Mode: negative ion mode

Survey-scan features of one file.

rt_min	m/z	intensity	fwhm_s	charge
0.71	272.961	6.5e2	4	-
0.71	500.924	3.4e2	3	-
0.71	114.990	3.1e2	6	-
0.71	502.918	2.6e2	3	-
0.71	273.965	2.4e2	4	-
0.71	616.902	1.2e2	3	-
0.71	404.921	1.1e2	3	-
0.71	504.911	8.6e1	3	-
0.71	304.918	8.4e1	4	-
0.72	402.920	2.9e2	3	-
0.72	516.899	2.6e2	3	-
0.72	274.962	2.4e2	3	-
0.72	386.943	2.1e2	3	-
0.72	518.897	1.6e2	3	-
0.72	630.882	1.5e2	3	-
0.72	517.900	1.5e2	3	-
0.72	532.876	1.2e2	3	-
0.72	387.946	1.1e2	3	-
0.72	615.901	1.0e2	3	-
0.72	744.855	9.0e1	3	-
0.72	290.941	8.1e1	4	-
0.72	760.837	8.0e1	3	-
0.72	646.855	7.7e1	3	-
0.73	174.959	2.1e2	5	-
0.73	501.926	1.8e2	3	-
0.73	632.883	1.1e2	3	-
0.74	288.939	3.8e2	5	-
0.76	158.980	7.4e2	6	1
0.76	242.942	7.3e2	3	-
0.76	410.866	5.6e2	2	-
0.76	412.864	2.0e2	2	-
0.76	327.907	1.3e2	2	-
0.77	145.935	1.0e2	3	-
0.78	296.883	1.8e3	3	-
0.78	380.846	1.5e3	3	-
0.78	548.767	1.4e3	3	1
0.78	464.807	1.2e3	3	-
0.78	632.730	1.1e3	3	-
0.78	716.691	1.1e3	3	-
0.78	800.651	1.0e3	3	-
0.78	884.616	7.5e2	3	-
0.78	802.652	7.1e2	3	-
0.78	886.618	6.7e2	2	-
0.78	634.727	6.4e2	3	-
0.78	718.691	6.3e2	3	-
0.78	968.577	5.5e2	3	-
0.78	382.846	5.3e2	3	-
0.78	466.807	5.2e2	3	-
0.78	1052.538	5.2e2	3	1
0.78	1138.503	4.6e2	2	-
0.78	1136.500	4.3e2	2	-
0.78	1220.461	3.3e2	2	-
0.78	1304.425	2.9e2	2	-
0.78	1140.497	2.6e2	2	-
0.78	1388.384	2.2e2	2	-
0.78	888.615	2.2e2	3	-
0.78	1307.426	2.1e2	2	-
0.78	1640.272	1.5e2	2	-
0.78	1347.398	1.4e2	2	-
0.78	616.755	1.4e2	2	-
0.78	448.834	1.2e2	2	-
0.78	214.925	1.1e2	2	-
0.78	1517.324	1.1e2	2	-
0.78	297.891	1.0e2	3	-
0.78	786.679	8.9e1	2	-
0.78	1204.494	7.5e1	2	-
0.79	212.924	5.7e2	3	-
0.79	112.988	1.7e2	3	-
0.79	1350.396	1.3e2	2	-
0.79	1436.354	8.2e1	4	-
0.80	638.689	7.3e2	2	-
0.80	892.571	6.9e2	2	-
0.80	554.729	6.4e2	2	-
0.80	724.646	5.2e2	2	-
0.80	298.887	4.9e2	4	-
0.80	130.961	3.1e2	3	-
0.80	810.609	3.0e2	3	-
0.80	1226.432	2.8e2	4	-
0.80	1064.466	2.7e2	3	-
0.80	975.535	1.0e2	3	-
0.80	676.875	8.5e1	3	-
0.80	424.992	7.9e1	2	-
0.80	128.960	3.2e3	4	-
0.80	470.767	7.6e2	3	-
0.80	728.618	5.4e2	2	-
0.80	812.580	5.0e2	2	-
0.80	560.690	4.4e2	2	-
0.80	896.541	4.2e2	2	-
0.80	472.765	3.2e2	2	-
0.80	678.652	2.1e2	4	-
0.80	129.967	1.1e2	3	-
0.81	592.692	2.3e2	3	-
0.82	173.106	6.7e2	2	-
0.82	104.037	6.2e2	2	-
0.82	131.085	2.0e2	4	-
0.83	145.062	1.4e3	2	-
0.83	131.048	9.2e2	2	-
0.84	132.032	1.3e3	2	-
0.84	333.064	3.4e2	5	-
0.84	680.642	8.8e1	3	-
0.85	640.701	2.2e2	2	-
0.85	350.829	1.6e2	3	-
0.85	128.038	1.1e2	4	-
0.85	162.941	1.8e3	2	-
0.85	245.046	4.8e2	5	-
0.85	197.922	3.6e2	3	-
0.85	195.053	2.2e2	4	-
0.85	146.048	2.1e2	4	-
0.85	434.807	2.0e2	2	-
0.85	469.787	1.9e2	2	-
0.85	570.742	1.9e2	2	-
0.85	368.835	1.8e2	5	-
0.85	709.644	1.5e2	2	-
0.85	259.025	1.4e2	7	-
0.86	165.045	7.9e1	5	-
0.88	603.005	1.7e2	5	-
0.89	353.094	2.0e2	2	-
0.91	700.982	1.1e2	4	-
0.92	565.050	6.6e2	14	-
0.92	316.746	1.9e2	6	-
0.92	397.990	1.5e2	2	-
0.92	318.745	8.6e1	7	-
0.93	710.942	2.3e2	7	-
0.93	606.074	2.1e2	5	-
0.93	158.048	8.4e1	3	-
0.94	575.019	6.3e2	4	-
0.94	262.062	3.9e2	3	-
0.94	955.083	1.7e2	4	-
0.94	920.115	1.5e2	3	-
0.94	1262.241	1.3e2	2	-
0.94	577.015	9.6e1	4	-
0.94	259.028	8.3e1	4	-
0.94	194.945	7.7e1	7	-
0.95	781.205	1.4e3	2	-
0.95	341.110	1.1e3	3	1
0.95	404.105	8.7e2	3	-
0.95	377.087	7.2e2	2	-
0.95	566.158	6.6e2	3	1
0.95	440.094	6.5e2	2	-
0.95	423.035	6.4e2	2	-
0.95	424.028	6.2e2	3	-
0.95	764.142	5.7e2	2	1
0.95	917.136	5.5e2	2	1
0.95	819.154	3.5e2	2	-
0.95	379.088	2.7e2	2	-
0.95	441.089	2.7e2	4	-
0.95	602.141	2.5e2	2	1
0.95	517.146	2.3e2	2	-
0.95	242.083	2.3e2	2	-
0.95	1259.251	2.2e2	2	-
0.95	760.080	1.8e2	3	1
0.95	179.060	1.7e2	3	-
0.95	900.077	1.5e2	3	-
0.95	605.183	1.5e2	2	-
0.95	737.067	1.4e2	4	-
0.95	176.032	1.3e2	3	-
0.95	913.269	1.3e2	2	-
0.95	522.980	1.3e2	3	-
0.95	323.032	1.0e2	3	-
0.95	576.014	8.1e1	5	-
0.95	945.137	7.7e1	4	-
0.95	763.195	7.7e1	4	-
0.96	175.024	1.2e3	3	-
0.96	115.004	4.8e2	4	-
0.96	540.054	3.4e2	3	-
0.96	337.081	2.6e2	2	-
0.96	557.958	2.5e2	3	-
0.96	209.071	2.3e2	3	-
0.96	643.175	1.8e2	3	-
0.96	189.008	1.5e2	2	-
0.96	232.896	1.7e2	5	-
0.99	133.016	1.6e2	12	1
1.01	603.011	1.1e2	5	-
1.01	566.054	1.0e2	9	-
1.02	143.000	8.1e1	20	-
1.02	603.007	1.0e2	6	-
1.16	503.165	8.3e1	7	-
1.18	344.036	1.0e2	8	-
1.23	572.017	1.0e2	3	-
1.25	493.958	9.8e1	10	-
1.28	361.036	8.9e1	6	-
1.31	424.029	4.1e2	2	-
1.31	423.036	4.1e2	3	-
1.31	819.011	2.1e2	5	1
1.32	422.027	1.4e3	3	-
1.34	337.082	9.7e1	5	-
1.37	1152.026	7.5e1	6	-
1.38	259.018	9.4e1	8	-
1.38	1152.012	7.6e1	9	-
1.40	1130.022	1.0e2	5	-
1.40	358.602	1.6e2	7	-
1.41	690.026	8.6e1	6	1
1.41	344.041	7.6e1	3	-
1.43	1024.150	9.2e2	9	1
1.43	362.032	8.5e1	13	-
1.43	1421.143	7.9e1	9	-
1.44	358.000	3.2e3	25	-
1.44	718.035	2.0e2	10	1
1.44	815.993	8.6e1	9	1
1.45	1028.138	7.5e1	6	-
1.46	703.067	2.8e2	8	1
1.46	1027.148	1.2e2	9	-
1.46	457.963	9.7e1	7	-
1.46	704.061	9.2e1	6	-
1.47	665.111	1.8e2	8	-
1.47	666.088	1.7e2	6	1
1.47	272.093	1.7e2	8	-
1.48	306.079	5.6e2	8	1
1.48	254.084	9.9e1	7	-
1.48	344.036	9.4e1	7	-
1.54	540.056	2.7e2	7	1
1.56	1021.144	1.6e2	7	1
1.61	456.951	1.4e2	21	-
1.64	362.038	1.2e2	13	-
1.65	755.018	1.8e3	27	-
1.66	757.018	5.7e2	27	-
1.67	361.045	2.2e2	23	-
1.68	637.111	8.7e1	10	-
1.69	756.022	4.7e2	27	-
1.70	359.027	2.0e3	26	-
1.70	360.023	1.8e3	25	-
1.70	358.604	1.3e3	9	-
1.70	1130.022	5.6e2	10	1
1.70	1129.017	3.2e2	8	-
1.70	259.016	2.8e2	9	-
1.70	739.046	2.7e2	13	1
1.70	690.019	2.4e2	12	1
1.70	161.989	2.2e2	11	-
1.70	1114.045	9.6e1	9	-
1.70	1100.065	7.6e1	8	1
1.71	358.478	1.6e3	9	-
1.71	769.975	8.7e2	11	1
1.71	437.989	4.0e2	9	1
1.71	717.064	3.9e2	10	1
1.71	741.028	3.0e2	12	1
1.71	361.050	2.2e2	4	-
1.71	758.018	1.7e2	27	1
1.71	248.851	1.1e2	13	-
1.72	358.314	7.4e2	10	-
1.72	274.994	1.9e2	12	-
1.72	116.021	1.5e2	9	-
1.72	359.230	1.0e2	11	-
1.72	868.955	7.5e1	4	-
1.72	290.989	7.5e1	10	-
1.73	526.954	1.4e2	8	-
1.76	456.949	1.1e2	7	-
1.84	330.124	1.2e2	4	-
1.87	763.216	3.4e2	3	-
1.87	764.230	1.1e2	3	1
1.89	664.065	9.9e1	3	-
1.89	611.145	1.0e3	4	-
1.89	613.150	1.5e2	5	-
1.89	665.064	1.1e2	3	1
1.91	513.148	2.0e2	6	1
1.97	645.196	1.6e2	4	1
1.98	763.216	3.2e2	3	1
1.98	515.161	1.1e2	6	1
2.01	647.207	1.6e2	4	-
2.06	685.184	1.1e2	4	-
2.10	645.187	1.7e2	3	-
2.19	340.131	1.1e2	3	-
2.24	500.141	9.1e1	2	-
2.26	580.151	7.7e1	3	1
2.28	362.035	9.8e1	5	-
2.30	373.050	4.1e2	4	-
2.30	374.045	3.5e2	4	1
2.32	536.113	3.3e2	4	1
2.37	538.128	8.5e1	3	-
2.39	464.074	1.8e2	3	-
2.40	481.061	1.9e2	3	1
2.41	163.042	1.5e2	3	-
2.41	502.038	1.2e2	3	-
2.41	225.065	9.2e1	4	-
2.41	503.037	7.9e1	2	-
2.43	208.063	1.7e2	2	-
2.44	341.094	5.9e2	3	1
2.45	358.034	7.8e1	11	-
2.46	303.075	2.7e2	3	-
2.56	164.074	9.6e1	3	-
2.58	813.072	4.0e2	3	1
2.58	487.987	8.1e1	3	-
2.59	408.029	2.4e3	4	-
2.59	407.038	2.3e3	4	-
2.59	406.512	1.1e3	2	-
2.59	406.643	9.5e2	2	-
2.59	406.336	6.9e2	2	-
2.59	422.029	6.8e2	5	1
2.59	865.984	5.2e2	3	1
2.59	485.992	3.3e2	3	-
2.59	409.045	3.0e2	4	-
2.59	463.055	2.5e2	4	1
2.59	504.955	2.4e2	5	1
2.59	1274.033	2.3e2	2	1
2.59	835.055	2.2e2	2	-
2.59	837.036	2.1e2	3	-
2.59	851.028	1.9e2	3	-
2.59	410.047	1.8e2	3	-
2.59	1273.026	1.7e2	2	-
2.59	786.023	1.1e2	4	-
2.59	868.991	1.1e2	4	-
2.59	853.028	1.1e2	3	-
2.59	259.019	9.4e1	4	-
2.66	315.066	1.7e3	2	-
2.66	684.064	2.2e2	4	1
2.66	413.990	1.3e2	3	-
2.66	415.000	1.2e2	3	-
2.67	316.080	4.1e2	3	-
2.68	374.061	4.4e2	3	1
2.69	322.097	9.8e1	4	-
2.77	138.058	8.1e1	4	-
2.83	404.012	1.5e2	2	-
2.87	197.048	9.2e1	3	-
2.88	478.087	1.5e3	3	-
2.88	480.093	2.5e2	4	-
2.88	353.105	9.2e1	4	-
2.97	727.198	2.7e2	3	-
2.99	386.062	2.1e2	3	-
3.15	508.102	1.4e2	3	-
3.16	323.134	1.2e3	3	-
3.16	324.144	2.6e2	3	-
3.16	700.194	1.3e2	2	1
3.16	422.057	1.1e2	3	-
3.21	285.067	1.3e2	3	-
3.31	551.178	2.7e2	3	-
3.31	343.072	1.0e2	2	-
3.39	591.026	3.9e2	3	1
3.39	492.636	3.2e2	2	-
3.39	985.226	2.8e2	3	1
3.39	1038.134	2.2e2	2	-
3.40	494.106	2.6e3	3	1
3.40	428.110	3.4e2	3	-
3.40	572.068	1.5e2	3	-
3.40	492.442	1.4e2	2	-
3.41	940.174	4.0e2	3	-
3.41	993.085	2.5e2	3	-
3.41	964.138	8.8e1	2	-
3.42	448.056	2.4e3	3	-
3.42	449.047	1.6e3	2	-
3.42	447.562	5.4e2	2	-
3.42	447.694	3.4e2	2	-
3.42	388.079	3.0e2	3	-
3.42	479.049	3.0e2	4	-
3.42	447.378	2.8e2	2	-
3.42	815.161	2.8e2	3	-
3.42	948.029	2.4e2	3	-
3.42	895.116	2.3e2	3	-
3.43	450.061	3.5e2	4	-
3.43	463.054	1.4e2	3	-
3.43	917.101	1.3e2	3	-
3.43	527.020	1.2e2	4	-
3.43	919.091	8.2e1	3	-
3.43	481.056	8.0e1	3	-
3.43	451.056	3.3e2	5	-
3.43	545.979	2.0e2	3	1
3.44	223.063	6.3e2	3	1
3.44	385.118	2.5e2	2	-
3.44	530.045	8.5e1	3	-
3.48	902.272	1.6e2	3	-
3.54	388.078	3.9e2	3	-
3.55	446.120	1.3e2	3	-
3.56	755.209	2.3e2	3	1
3.69	521.209	1.2e2	3	-
3.69	683.258	9.6e1	3	1
3.70	508.103	1.8e2	3	-
3.74	223.065	7.8e1	4	-
3.75	739.200	8.8e3	2	-
3.75	740.212	3.0e3	3	1
3.75	771.203	1.1e3	3	1
3.75	839.141	3.2e2	3	-
3.75	837.180	2.4e2	4	-
3.75	792.120	1.5e2	4	1
3.75	1479.425	1.2e2	3	-
3.75	1133.316	1.1e2	2	-
3.75	1085.307	6.6e2	2	1
3.75	775.193	7.7e1	3	-
3.76	444.002	1.3e2	3	1
3.81	365.151	8.8e1	3	-
3.83	531.045	3.1e2	5	-
3.84	385.094	4.5e3	2	-
3.84	386.117	2.0e3	4	-
3.84	205.046	1.6e3	3	-
3.84	824.151	1.1e3	4	1
3.84	1210.279	8.4e2	3	1
3.84	247.064	8.2e2	4	1
3.84	771.234	7.9e2	3	-
3.84	871.165	5.2e2	5	1
3.84	387.129	4.8e2	4	-
3.84	385.589	3.9e2	4	-
3.84	206.060	3.6e2	4	-
3.84	265.076	3.1e2	4	-
3.84	325.098	2.7e2	4	-
3.84	224.071	2.4e2	4	-
3.84	1596.408	2.3e2	3	-
3.84	795.198	1.5e2	3	1
3.84	295.089	1.5e2	4	1
3.84	870.164	1.3e2	3	-
3.84	483.092	9.9e1	3	-
3.84	822.156	8.9e1	4	1
3.84	421.093	8.5e1	3	-
3.84	400.103	8.4e1	3	-
